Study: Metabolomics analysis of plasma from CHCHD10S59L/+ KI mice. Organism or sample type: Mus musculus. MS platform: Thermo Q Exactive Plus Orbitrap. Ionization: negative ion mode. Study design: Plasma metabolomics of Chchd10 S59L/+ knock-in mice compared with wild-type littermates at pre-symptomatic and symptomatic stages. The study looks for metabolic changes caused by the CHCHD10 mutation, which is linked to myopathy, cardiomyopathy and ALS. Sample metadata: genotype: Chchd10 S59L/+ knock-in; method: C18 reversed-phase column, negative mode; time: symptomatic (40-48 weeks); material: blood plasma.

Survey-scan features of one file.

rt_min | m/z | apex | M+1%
13.37 | 632.319 | 7.8e6 | 32
13.37 | 511.292 | 3.4e6 | 26
13.37 | 535.292 | 3.2e6 | 33
13.37 | 700.307 | 2.3e6 | 39
13.37 | 117.918 | 1.2e6 | -
13.37 | 441.253 | 1.2e6 | -
13.37 | 504.310 | 9.3e5 | 42
13.40 | 117.918 | 1.3e6 | -
13.44 | 117.918 | 1.3e6 | -
13.45 | 327.255 | 9.1e5 | 22
13.46 | 271.228 | 3.7e6 | 15
13.46 | 452.279 | 4.8e6 | 25
13.47 | 429.286 | 1.2e6 | 28
13.47 | 117.918 | 1.5e6 | -
13.49 | 117.918 | 1.4e6 | -
13.53 | 452.924 | 9.1e5 | -
13.53 | 488.324 | 1.5e6 | 29
13.55 | 446.907 | 9.4e5 | -
13.55 | 132.922 | 1.7e6 | -
13.55 | 117.918 | 1.6e6 | -
13.55 | 131.943 | 1.1e6 | -
13.59 | 117.918 | 1.3e6 | -
13.60 | 676.307 | 3.5e6 | 32
13.60 | 609.323 | 3.1e6 | -
13.61 | 463.292 | 6.1e6 | 28
13.63 | 540.331 | 8.0e7 | 28
13.63 | 608.319 | 1.1e7 | -
13.63 | 480.310 | 1.3e6 | 32
13.63 | 530.303 | 1.1e6 | -
13.65 | 529.282 | 1.5e6 | 30
13.66 | 478.295 | 2.7e6 | 26
13.66 | 471.297 | 1.4e6 | 35
13.66 | 744.295 | 1.2e6 | -
13.67 | 590.347 | 2.7e6 | 35
13.68 | 117.918 | 1.3e6 | -
13.71 | 327.127 | 1.9e6 | -
13.72 | 227.201 | 9.1e5 | 16
13.73 | 223.181 | 1.2e6 | -
13.73 | 490.311 | 9.5e5 | 19
13.75 | 117.918 | 1.4e6 | -
13.77 | 311.169 | 4.7e6 | 20
13.78 | 117.918 | 1.5e6 | -
13.78 | 301.218 | 7.6e6 | 21
13.79 | 369.205 | 1.0e6 | 26
13.80 | 489.308 | 3.6e6 | -
13.80 | 377.143 | 9.8e5 | 25
13.80 | 117.918 | 1.4e6 | -
13.81 | 277.218 | 3.9e6 | 17
13.82 | 634.335 | 4.7e6 | 30
13.82 | 566.347 | 3.1e7 | 30
13.84 | 564.347 | 1.6e6 | 39
13.85 | 681.298 | 1.1e6 | 40
13.85 | 702.323 | 1.7e6 | -
13.88 | 117.918 | 1.5e6 | -
13.90 | 117.918 | 1.5e6 | -
13.90 | 447.297 | 1.4e6 | 26
13.92 | 389.193 | 1.7e6 | 24
13.92 | 383.176 | 1.2e6 | 21
13.93 | 253.218 | 5.5e6 | 16
13.93 | 321.205 | 2.1e6 | 18
13.98 | 353.143 | 6.3e6 | 21
13.98 | 130.943 | 2.6e7 | 1
13.98 | 144.923 | 3.0e6 | -
13.98 | 117.927 | 2.5e6 | 9
13.98 | 341.143 | 2.4e6 | 20
13.98 | 128.949 | 1.1e6 | -
13.98 | 114.933 | 1.1e6 | -
13.99 | 131.943 | 2.9e6 | 7
13.99 | 115.920 | 1.2e8 | -
13.99 | 116.920 | 1.4e7 | 8
13.99 | 99.925 | 7.2e6 | -
13.99 | 113.925 | 6.2e6 | -
13.99 | 132.922 | 3.0e6 | -
13.99 | 158.978 | 9.7e5 | -
14.00 | 117.918 | 3.8e6 | 3
14.01 | 384.936 | 2.3e6 | 9
14.01 | 378.919 | 2.2e6 | -
14.01 | 452.924 | 1.5e6 | -
14.01 | 446.907 | 1.3e6 | 10
14.01 | 514.894 | 1.1e6 | 10
14.01 | 520.911 | 9.4e5 | 13
14.02 | 349.275 | 1.8e6 | 24
14.03 | 310.932 | 2.0e6 | -
14.03 | 582.273 | 1.4e6 | 30
14.03 | 554.347 | 1.1e6 | 34
14.04 | 514.285 | 8.7e6 | 30
14.08 | 117.918 | 1.6e6 | -
14.11 | 117.918 | 1.6e6 | -
14.12 | 531.196 | 1.3e6 | 31
14.12 | 457.192 | 1.0e6 | -
14.12 | 327.233 | 7.7e7 | 24
14.12 | 395.221 | 1.0e7 | 24
14.12 | 463.209 | 3.3e6 | 27
14.12 | 427.159 | 1.2e6 | 29
14.14 | 117.918 | 1.5e6 | -
14.14 | 480.310 | 3.2e6 | 25
14.14 | 433.191 | 9.7e5 | 24
14.15 | 303.233 | 6.0e7 | 22
14.15 | 371.221 | 8.0e6 | 20
14.15 | 439.209 | 2.6e6 | 23
